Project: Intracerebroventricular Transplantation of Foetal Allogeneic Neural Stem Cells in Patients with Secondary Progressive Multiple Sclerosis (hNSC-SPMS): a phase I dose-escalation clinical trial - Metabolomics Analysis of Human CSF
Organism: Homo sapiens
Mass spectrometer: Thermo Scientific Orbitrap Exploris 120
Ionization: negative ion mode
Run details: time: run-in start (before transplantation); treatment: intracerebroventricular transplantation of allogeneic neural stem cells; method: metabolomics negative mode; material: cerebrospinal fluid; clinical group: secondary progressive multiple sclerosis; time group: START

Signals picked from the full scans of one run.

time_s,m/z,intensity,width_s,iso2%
176,93.0207,1.8e5,5,-
176,129.0557,1.8e5,4,-
176,956.1514,1.7e5,3,-
176,715.6092,1.3e5,1,-
176,172.9579,1.2e5,2,-
176,525.1315,1.1e5,3,-
176,194.9058,9.9e4,9,-
176,831.5953,9.8e4,7,-
176,337.2053,9.3e4,2,-
176,371.0659,1.1e6,2,19
176,132.8679,9.7e5,8,-
176,748.1472,7.7e5,1,44
176,510.3651,5.4e5,3,-
176,793.5348,1.3e5,4,-
176,137.8919,1.1e5,2,-
176,125.8993,1.1e5,9,-
176,572.5151,1.1e5,1,-
176,316.0795,1.0e5,2,-
176,739.1027,9.4e4,2,-
176,741.1003,9.4e4,2,-
176,327.2541,9.3e4,1,-
176,134.0472,9.0e4,6,-
176,557.0592,6.1e4,1,-
176,573.1083,1.2e6,5,-
176,136.8917,7.4e5,3,-
176,929.1327,6.3e5,4,84
176,524.1118,4.9e5,3,-
176,417.3406,3.4e5,8,-
176,647.1099,1.7e5,3,-
176,881.0832,1.5e5,2,-
176,425.0711,1.0e5,6,-
176,740.1032,8.1e4,2,-
176,818.1582,7.6e4,2,-
176,375.0247,7.5e4,4,-
177,376.2974,1.3e6,7,-
177,311.1687,1.0e6,29,-
177,897.1533,3.3e5,4,-
177,135.8948,3.0e5,2,-
177,341.1740,2.1e5,6,-
177,275.0544,2.1e5,4,-
177,449.2944,2.0e5,4,-
177,874.4904,1.6e5,24,-
177,180.0336,1.6e5,4,-
177,132.9002,1.5e5,2,-
177,958.1511,1.4e5,2,-
177,663.1045,1.3e5,2,-
177,201.9575,1.3e5,5,-
177,830.5915,1.3e5,9,-
177,778.5599,1.1e5,6,-
177,349.0551,1.0e5,4,-
177,871.1614,9.8e4,4,-
177,599.1313,7.7e4,3,-
177,665.1016,7.4e4,2,-
177,507.0310,7.1e4,3,-
177,313.1646,6.5e4,3,-
177,305.1974,2.9e5,7,-
177,536.3808,1.8e5,4,-
177,629.0989,9.2e4,4,-
177,425.1854,7.8e4,4,-
177,266.1513,7.7e4,5,-
177,291.2000,7.5e4,6,-
177,261.9846,7.3e4,6,-
177,367.2617,9.8e5,7,-
177,89.0244,5.1e5,10,-
177,166.9937,2.2e5,19,-
177,392.3093,2.2e5,2,-
177,101.0244,1.9e5,8,-
177,103.0037,1.5e5,7,-
177,117.9326,1.4e5,3,-
177,126.9359,8.3e4,4,-
177,640.1280,7.2e4,6,-
177,595.1017,5.0e5,2,34
177,366.2686,4.4e5,7,-
177,365.2185,4.1e5,6,-
177,161.0456,2.0e5,8,-
177,655.1230,1.9e5,1,-
177,723.1071,1.4e5,1,76
177,631.0781,1.4e5,2,-
177,633.0756,1.0e5,2,-
177,161.9136,8.4e4,7,-
177,579.3574,8.3e4,5,-
177,372.2939,7.9e4,2,-
177,207.1058,7.4e4,6,-
178,821.1166,6.0e5,2,59
178,857.0931,5.9e5,2,91
178,731.0665,5.9e5,2,42
178,804.1065,3.2e5,11,-
178,861.0891,2.3e5,2,-
178,838.1606,1.9e5,3,-
178,538.1273,1.7e5,1,-
178,884.1123,1.4e5,2,-
178,885.1129,1.3e5,1,-
178,641.1067,1.2e5,1,-
178,523.0623,1.2e5,2,-
178,726.1048,1.0e5,1,-
178,329.2883,8.1e4,5,-
178,393.2959,7.6e4,5,-
178,966.1966,6.7e4,4,-
178,511.1082,8.4e5,1,50
178,535.1529,4.2e5,2,27
178,136.8632,2.4e5,5,-
178,870.1636,7.8e4,5,-
178,685.1154,1.2e6,3,42
178,811.1421,7.7e5,3,79
178,141.0169,7.3e5,7,-
178,868.6069,1.2e5,7,-
178,299.0809,1.0e5,9,-
178,535.4025,8.1e4,6,-
178,902.5219,8.0e4,6,-
178,835.1319,7.0e4,3,-
178,599.0780,6.5e4,5,-
178,391.3059,6.8e5,6,-
178,423.0740,2.0e5,7,-
178,840.1604,9.6e4,4,-
178,243.0533,7.2e4,5,-
179,377.2903,2.1e5,6,-
179,357.0139,1.0e5,6,-
179,301.0234,1.0e5,2,-
179,448.0643,9.4e4,5,-
179,361.2593,8.8e4,4,-
179,875.1449,8.8e4,9,-
179,965.1955,8.0e4,4,-
179,418.3441,7.8e4,6,-
179,717.5267,6.9e4,4,-
179,774.2050,1.1e5,4,-
179,707.0763,1.1e5,2,-
179,214.8593,1.0e5,6,-
179,956.1207,9.6e4,2,-
179,463.0956,9.6e4,2,-
179,179.0561,6.2e4,6,-
179,445.0847,4.5e5,2,21
179,731.1566,3.0e5,1,38
179,168.9894,8.6e4,5,-
179,255.0878,7.5e4,6,-
179,587.1062,7.3e4,1,-
179,449.0607,6.7e4,5,-
179,371.0659,1.1e6,2,16
179,721.1281,9.1e5,2,72
179,748.1463,3.5e5,2,51
179,387.0972,1.6e5,2,-
179,519.1036,1.1e5,4,-
179,726.1232,9.1e4,2,-
179,653.0888,7.5e4,3,-
179,803.0857,6.7e4,1,-
179,709.0735,6.5e4,5,-
180,393.2591,1.0e5,3,-
180,507.0850,9.9e4,2,-
180,116.9724,7.6e4,5,-
180,167.0202,7.0e4,2,-
180,121.0296,6.6e4,2,-
180,227.0149,6.3e4,4,-
180,126.9050,6.5e5,6,-
180,149.0096,4.6e5,1,-
180,248.0799,4.1e5,8,-
180,817.5795,3.6e5,14,-
180,209.0127,3.5e5,2,-
180,391.2621,3.3e5,2,-
180,726.1782,3.1e5,3,-
180,389.0765,3.0e5,2,-
180,401.2908,2.5e5,2,-
180,772.1867,9.4e4,2,-
180,118.0159,9.2e4,11,-
180,797.1653,7.7e4,4,-
180,392.3169,7.4e4,6,-
180,84.9512,6.5e4,2,-
180,415.3065,1.1e6,2,-
180,802.1087,5.1e5,4,-
180,801.1080,4.7e5,4,-
180,267.2329,4.3e5,3,-
180,802.5605,3.8e5,9,-
180,844.6073,3.1e5,8,-
180,773.2042,1.9e5,2,-
180,654.1439,1.7e5,7,-
180,955.1215,1.6e5,7,-
180,954.1232,1.6e5,4,-
180,842.5915,1.5e5,7,-
180,809.1626,1.4e5,2,-
180,340.2033,1.3e5,3,-
180,869.1642,1.1e5,5,-
180,820.5620,1.1e5,6,-
180,431.0690,1.0e5,2,-
180,771.1883,9.5e4,3,-
180,798.1655,7.7e4,4,-
180,179.0350,7.5e4,5,-
180,160.9434,7.3e4,7,-
180,819.5501,7.3e4,3,-
180,768.5315,7.2e4,5,-
180,171.1391,6.8e4,6,-
180,287.9944,6.3e4,2,-
181,631.0786,6.3e4,2,-
181,403.3248,8.9e4,6,-
181,876.5050,6.3e4,4,-
181,403.3065,6.6e5,2,-
181,99.9257,3.2e5,4,-
181,726.1423,1.7e5,3,-
181,221.0669,6.3e4,2,-
181,859.0908,5.4e5,2,25
181,379.2621,2.5e5,1,-
181,125.9003,1.6e5,7,-
181,377.2987,1.5e5,2,-
